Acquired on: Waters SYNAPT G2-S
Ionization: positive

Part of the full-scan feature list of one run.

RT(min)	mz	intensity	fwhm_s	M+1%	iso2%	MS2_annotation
12.17	423.325	1.5e4	18	-	-
12.23	542.322	4.3e6	18	30	-
12.23	500.275	9.9e5	18	-	-
12.23	565.310	1.5e5	21	-	-
12.23	369.278	9.1e4	14	-	-
12.23	545.332	2.8e4	25	-	-
12.23	481.293	1.5e4	18	-	-
12.32	518.322	1.9e6	12	27	-	LPC 18:3, C26H48NO7P [M+H]+
12.32	540.304	3.0e5	12	-	-	C26H48NNaO7P+
12.32	409.309	8.3e4	18	30	-
12.32	383.330	7.8e4	18	27	-
12.32	506.324	7.1e4	18	31	-
12.32	481.230	5.0e4	9	-	-
12.32	365.319	4.3e4	18	-	-
12.32	413.303	4.0e4	18	-	-
12.32	395.293	3.6e4	12	-	-
12.32	427.319	3.0e4	18	-	-
12.32	425.342	1.5e4	39	32	-
12.38	494.323	7.0e6	18	-	-
12.38	516.304	7.5e5	14	-	-
12.38	664.343	2.5e5	23	-	-
12.46	544.338	3.5e6	13	-	-
12.46	184.074	1.5e6	16	5	-	C5H15NO4P+
12.46	361.273	2.5e5	13	-	-
12.46	566.319	1.8e5	16	29	-
12.46	546.344	1.6e5	16	-	-
12.52	569.341	4.9e6	21	-	-
12.52	502.291	1.9e6	13	26	-
12.52	484.280	4.1e5	26	-	-
12.52	482.323	3.8e5	18	-	-
12.52	526.291	2.0e5	13	28	-
12.52	524.273	1.5e5	26	-	-
12.52	332.330	6.6e4	18	-	-
12.52	478.291	2.8e4	26	-	-
12.52	269.226	1.8e4	21	-	-
12.59	520.339	9.0e6	21	52	9	LPC 18:2, C26H50NO7P [M+H]+
12.59	284.330	6.3e5	12	-	-
12.59	502.327	6.1e5	16	26	-
12.59	104.107	2.4e5	16	4	-
12.59	660.486	8.4e4	16	-	-
12.59	616.460	8.3e4	16	-	-
12.59	704.512	6.7e4	16	-	-
12.59	748.537	4.2e4	16	-	-
12.59	792.563	2.0e4	16	-	-
12.59	548.298	1.8e4	18	-	-
12.67	571.355	8.0e5	18	-	-
12.67	508.338	6.7e5	14	-	-
12.67	484.382	1.9e5	18	-	-
12.67	528.408	1.5e5	18	26	-
12.67	423.330	1.4e5	18	22	-
12.67	440.357	1.2e5	26	-	-
12.67	572.434	6.9e4	18	29	-
12.67	467.356	6.5e4	18	-	-
12.67	133.086	2.6e4	18	-	-
12.67	177.112	1.5e4	21	-	-
12.73	184.074	2.4e6	18	5	1
12.73	518.320	5.8e5	18	23	-
12.73	125.000	7.1e4	18	-	-
12.73	599.437	5.9e4	26	-	-
12.73	385.272	3.6e4	26	30	-
12.82	454.291	2.6e6	18	-	-	LPE 16:0, C21H44NO7P [M+H]+
12.82	546.353	1.6e6	18	29	-	LPC 20:3, C28H52NO7P [M+H]+
12.82	436.280	1.1e6	18	-	-
12.82	313.273	9.2e5	18	-	-
12.82	534.353	1.9e4	30	-	-
12.88	496.339	8.9e6	21	48	-	LPC 16:0, C24H50NO7P [M+H]+
12.88	478.328	7.5e5	21	-	-
12.88	104.107	2.6e5	12	5	-
12.88	459.247	3.9e4	30	25	-
12.96	522.354	8.5e6	12	46	7	C26H53NO7P+
12.96	480.307	2.1e6	12	-	-	LPE 18:1, C23H46NO7P [M+H]+
12.96	462.296	6.4e5	16	-	-
12.96	339.288	5.5e5	16	20	-
12.96	504.342	3.9e5	12	26	5
12.96	502.288	1.6e5	16	24	-
12.96	482.315	9.1e4	30	-	-
12.96	570.280	8.3e4	21	30	7
12.96	552.269	2.3e4	21	35	-
13.02	544.335	5.8e5	18	26	-
13.02	482.358	3.7e5	12	-	-	C24H53NO6P+
13.02	546.280	1.5e5	18	26	-
13.02	560.309	1.3e5	18	26	12
13.02	485.262	5.0e4	18	-	-
13.02	572.368	4.5e4	18	-	-
13.02	528.269	3.8e4	12	29	-
13.02	568.262	2.8e4	18	29	-
13.02	285.220	2.1e4	21	23	-
13.02	106.050	1.8e4	18	-	-
13.02	592.262	1.6e4	25	41	21
13.09	480.342	1.1e5	12	-	-
13.09	764.518	1.1e5	25	46	16
13.09	623.500	2.5e4	35	44	-
13.09	565.311	1.7e4	21	-	-
13.09	583.321	1.5e4	25	33	-
13.17	510.354	3.2e6	18	26	4
13.17	508.374	6.7e5	14	-	-
13.17	532.335	4.1e5	18	24	-
13.17	590.379	1.4e5	18	-	-
13.17	548.368	1.2e5	18	29	-
13.17	530.356	7.3e4	14	29	-
13.17	790.534	4.9e4	30	49	15
13.17	462.265	1.6e4	34	50	-
13.23	758.566	1.9e6	57	44	10	C42H81NO8P+
13.23	756.550	3.9e5	34	43	-
13.23	796.522	1.3e5	26	-	-
13.23	361.272	4.7e4	23	-	-
13.23	802.532	4.6e4	26	46	-
13.23	820.523	3.1e4	23	46	-
13.23	730.534	2.9e4	30	45	-
13.23	362.274	2.4e4	18	-	-
13.23	798.525	2.2e4	23	-	-
13.23	732.548	2.0e4	34	44	-
13.23	786.501	1.6e4	44	48	-
13.32	644.374	5.3e5	18	-	-	C29H59NO12P+
13.32	782.564	4.2e5	30	41	-
13.32	536.369	9.8e4	18	29	-	LPC 19:1, C27H54NO7P [M+H]+
13.32	822.544	2.6e4	18	-	-
13.32	643.282	2.5e4	18	-	-
13.38	184.073	1.1e6	18	4	-
13.38	125.000	3.8e4	26	-	-
13.38	287.236	3.7e4	48	-	-
13.38	311.236	3.1e4	21	25	-
13.38	269.226	1.9e4	18	-	-
13.46	482.322	2.9e6	16	23	-
13.46	464.312	1.1e6	16	22	-
13.46	341.304	8.2e5	16	19	-
13.46	504.304	6.4e5	16	22	-
13.46	520.278	1.3e5	16	-	-
13.46	310.310	9.0e4	16	-	-
13.46	421.270	5.6e4	16	-	-
13.46	526.287	1.7e4	21	-	-
13.53	524.370	8.5e6	21	48	8	LPC 18:0, C26H54NO7P [M+H]+
13.53	506.359	4.7e5	18	26	-	C26H53NO6P+
13.53	104.107	1.5e5	13	-	-
13.53	525.411	1.8e4	18	-	-
13.59	546.351	3.1e6	16	27	4
13.59	562.325	5.5e5	16	25	10
13.59	487.278	1.8e5	16	24	-
13.59	572.366	1.6e5	21	29	-
13.59	337.273	5.3e4	25	-	-
13.59	245.226	4.2e4	25	-	-
13.59	588.340	3.2e4	21	33	-
13.59	503.251	1.5e4	21	-	-
13.67	550.385	3.9e5	18	27	5	LPC 20:1, C28H56NO7P [M+H]+
13.67	650.436	6.9e4	14	-	-
13.74	269.226	2.0e5	18	20	-
13.74	672.419	2.6e4	18	-	-
13.82	806.566	5.8e6	34	50	14	C46H80NO8P [M+H]+
13.82	828.548	5.3e6	18	49	14	C46H80NO8P [M+Na]+
13.82	780.548	1.6e6	23	43	-
13.82	844.522	8.3e5	23	46	18
13.82	832.581	6.4e5	39	47	-	PC 40:7, C48H82NO8P [M+H]+
13.82	778.534	4.5e5	43	44	-
13.82	796.522	2.2e5	23	42	16
13.82	800.517	1.9e5	18	45	-	C44H76NNaO8P+
13.82	769.475	1.6e5	18	45	13
13.82	518.320	5.7e4	18	26	-
13.82	822.551	5.5e4	30	49	-
13.82	795.501	3.6e4	18	-	-
13.82	721.474	3.5e4	18	43	-
13.82	645.482	3.5e4	18	42	13
13.82	785.449	2.8e4	26	42	17
13.82	752.519	2.7e4	23	45	-
13.82	774.496	2.0e4	21	-	-
13.82	702.464	1.9e4	13	-	-
13.82	816.548	1.7e4	13	-	-
13.88	643.283	1.4e5	44	29	-
13.88	339.288	3.3e4	25	-	-
13.88	814.533	3.1e4	48	50	97
13.88	585.280	2.1e4	44	28	-
13.88	535.249	1.5e4	25	52	-
13.97	603.290	1.6e5	44	29	6
13.97	762.503	9.4e4	16	44	-
13.97	792.549	7.0e4	34	44	-
13.97	361.273	4.7e4	48	25	-
13.97	784.485	2.7e4	21	-	-
13.97	659.256	2.6e4	48	32	15
13.97	621.485	2.4e4	16	46	-
13.97	621.301	2.3e4	44	31	-
13.97	791.527	1.8e4	30	-	-
13.97	665.264	1.7e4	43	34	-
14.03	538.385	1.6e5	35	29	5	LPC 19:0, C27H56NO7P [M+H]+
14.03	550.626	9.3e4	18	40	-
14.03	510.390	3.3e4	30	29	-
14.17	796.581	1.6e4	43	51	-
14.17	647.499	1.5e4	18	43	24
14.24	826.532	1.3e6	18	47	-
14.24	842.506	2.3e5	23	47	-
14.24	800.517	2.0e5	18	44	-
14.24	776.517	1.3e5	18	42	-
14.24	560.366	1.3e5	18	29	6
14.24	785.583	1.2e5	90	24	5
14.24	546.351	1.1e5	18	27	-
14.24	579.267	9.5e4	18	28	7
14.24	788.518	6.3e4	30	48	-
14.24	794.508	4.8e4	43	-	-
14.24	601.249	4.6e4	18	-	-
14.24	539.275	4.4e4	21	31	-
14.24	767.459	4.3e4	23	48	-
14.24	816.490	3.7e4	18	62	-
14.24	810.502	3.6e4	18	43	-
14.24	385.272	3.5e4	21	27	-
14.24	823.548	3.4e4	60	-	-
14.24	532.372	3.0e4	18	32	-
14.24	611.362	3.0e4	13	-	-
14.24	521.264	2.7e4	21	34	-
14.24	518.320	2.7e4	18	-	-
14.24	792.491	2.5e4	23	23	-
14.24	576.340	2.3e4	39	31	-
14.24	818.563	2.1e4	30	42	-
14.24	557.285	2.1e4	21	36	-
14.24	798.561	2.0e4	43	80	42
14.24	820.546	1.8e4	21	-	-
14.24	595.241	1.8e4	18	-	-
14.24	812.511	1.8e4	21	-	-
14.24	750.503	1.6e4	21	51	-
14.32	802.532	3.0e5	25	42	-
14.32	754.535	1.1e5	35	44	-
14.32	778.473	1.5e4	18	-	-
14.38	740.519	1.6e5	18	43	10
14.38	599.501	4.8e4	18	44	12
14.38	536.163	2.8e4	13	-	-
14.38	593.511	2.6e4	94	42	11
14.38	565.390	2.4e4	99	51	26
14.47	766.534	1.5e5	26	44	13
14.47	434.234	5.8e4	16	27	-
14.47	744.550	4.4e4	30	46	-
14.47	625.515	3.6e4	21	42	-
14.47	456.216	2.2e4	21	27	-
14.47	804.493	1.6e4	26	52	-
14.53	830.565	1.2e6	39	49	-
14.53	770.565	3.0e4	30	54	-
14.53	337.272	2.2e4	25	19	-
14.53	531.267	1.7e4	21	31	-
14.53	473.264	1.7e4	21	29	-
14.53	774.559	1.7e4	51	-	-
14.53	259.169	1.6e4	12	-	-
14.59	738.503	4.1e4	16	46	-
14.59	563.225	2.5e4	13	-	-
14.59	675.349	1.8e4	13	-	-
14.59	731.412	1.7e4	13	-	-
14.59	619.286	1.7e4	16	-	-
14.59	535.397	1.6e4	21	-	-
14.74	834.596	2.3e5	43	47	14	C48H85NO8P+
14.82	782.566	3.7e6	35	46	13
14.82	808.580	7.3e5	44	47	13
14.82	552.400	9.2e4	38	32	6	LPC 20:0, C28H58NO7P [M+H]+
14.89	790.564	1.7e4	57	-	-
14.97	804.548	2.6e6	25	46	-
14.97	820.522	6.0e5	25	43	18
14.97	846.533	1.2e5	55	47	21
14.97	745.475	7.5e4	21	45	12
14.97	776.517	6.9e4	16	47	-
14.97	467.203	6.1e4	16	-	-
14.97	574.382	6.0e4	16	31	-
14.97	483.177	3.8e4	16	-	-
14.97	635.522	3.1e4	94	-	-
14.97	812.541	2.1e4	39	40	-
14.97	761.449	2.1e4	30	31	-
14.97	771.490	1.7e4	25	52	-
14.97	621.483	1.7e4	25	44	-
14.97	590.356	1.5e4	34	30	-
15.03	738.503	6.7e4	21	45	-
15.03	764.519	5.9e4	30	48	-
15.03	760.485	2.4e4	25	43	-
15.03	597.485	2.1e4	18	48	-
15.03	786.501	2.0e4	25	49	-
15.03	623.500	1.7e4	30	-	-
15.18	610.182	3.0e6	18	57	42
15.18	355.069	4.7e5	21	32	20
15.18	792.551	9.3e4	30	47	17	C45H79NO8P+
15.18	266.999	8.5e4	18	-	-
15.18	221.084	5.5e4	21	23	-
15.18	818.565	5.4e4	30	50	-
15.18	415.035	5.3e4	18	39	-
15.18	400.983	4.3e4	14	-	-
15.18	814.535	3.2e4	34	45	-
15.18	268.978	2.8e4	14	-	-
15.18	820.579	2.4e4	35	36	-
15.18	489.054	2.4e4	21	-	-
15.18	308.025	2.3e4	18	-	-
15.18	577.124	2.2e4	18	-	-
15.18	326.965	2.0e4	14	-	-
15.18	267.999	2.0e4	14	-	-
15.18	840.555	1.6e4	34	43	-
15.24	806.565	1.6e6	30	47	-	PC 38:6, C46H80NO8P [M+H]+
15.24	828.547	3.2e5	35	46	-
15.24	844.522	1.7e5	30	47	-
15.24	281.051	1.2e5	21	24	15
15.24	769.549	4.2e4	26	-	-
15.24	716.519	3.7e4	21	45	-
15.24	742.534	2.4e4	26	48	-
15.24	575.500	1.9e4	26	44	-
15.33	704.514	3.6e4	18	21	-
15.33	769.482	1.9e4	34	-	-
15.39	780.550	2.4e6	25	46	-	C44H78NO8P [M+H]+
15.39	802.532	4.9e5	25	44	-
15.39	732.550	3.1e5	25	38	10
15.39	818.506	2.7e5	25	46	-	C44H78KNO8P+
15.39	730.535	1.7e5	21	43	-
15.39	768.549	4.6e4	21	-	-
15.39	743.459	2.2e4	25	48	-
15.39	449.264	1.6e4	18	-	-
15.47	756.550	1.2e6	21	43	-	C42H78NO8P [M+H]+
15.47	770.504	4.6e4	26	45	15
15.47	533.283	4.4e4	12	-	-
15.47	752.517	4.3e4	26	46	-
15.47	475.280	3.1e4	17	-	-
15.47	768.490	2.7e4	26	-	-
15.47	790.534	2.2e4	26	52	-
15.47	611.257	2.0e4	25	-	-
15.54	758.565	1.8e6	17	42	10	C42H81NO8P+
15.54	796.521	4.2e5	17	41	16
15.54	778.532	3.1e5	25	43	-
15.54	794.506	2.2e5	21	44	-
15.54	643.282	1.3e5	17	31	-
15.54	339.288	9.7e4	17	19	-
15.54	595.283	9.2e4	17	26	6
15.54	313.273	8.6e4	25	20	-
15.54	621.299	8.2e4	17	29	-
15.54	848.535	7.2e4	17	41	-
15.54	645.296	4.8e4	17	30	-
15.54	537.280	3.6e4	21	33	7
15.54	623.313	3.6e4	21	29	-
15.54	659.253	3.1e4	26	32	-
15.54	665.264	3.1e4	17	28	-
15.54	555.290	2.9e4	21	23	8
15.54	563.296	2.7e4	21	-	-
15.54	617.265	2.6e4	17	-	-
15.54	823.541	2.5e4	21	-	-
15.54	581.306	2.4e4	21	-	-
15.54	786.588	2.3e4	21	-	-
15.54	721.474	1.9e4	21	46	-
15.54	463.219	1.7e4	17	-	-
15.54	681.238	1.5e4	17	-	-
15.54	737.448	1.5e4	17	42	-
15.54	661.268	1.5e4	12	-	-
15.60	603.290	1.4e5	16	31	17
15.60	764.519	9.4e4	21	45	-	PE 38:6, C43H74NO8P [M+H]+
15.60	341.304	5.4e4	25	23	-
15.60	361.273	4.6e4	16	25	-
15.60	524.369	3.6e4	16	-	-
15.60	786.501	3.0e4	16	36	-
15.60	565.311	2.3e4	21	32	-
15.60	623.500	2.3e4	21	48	-
15.60	583.321	2.0e4	21	32	-
15.60	585.280	1.7e4	21	29	-
15.60	363.288	1.6e4	21	-	-
15.60	269.226	1.6e4	21	-	-
15.74	526.312	2.3e4	17	-	-
15.74	570.279	1.7e4	21	-	-
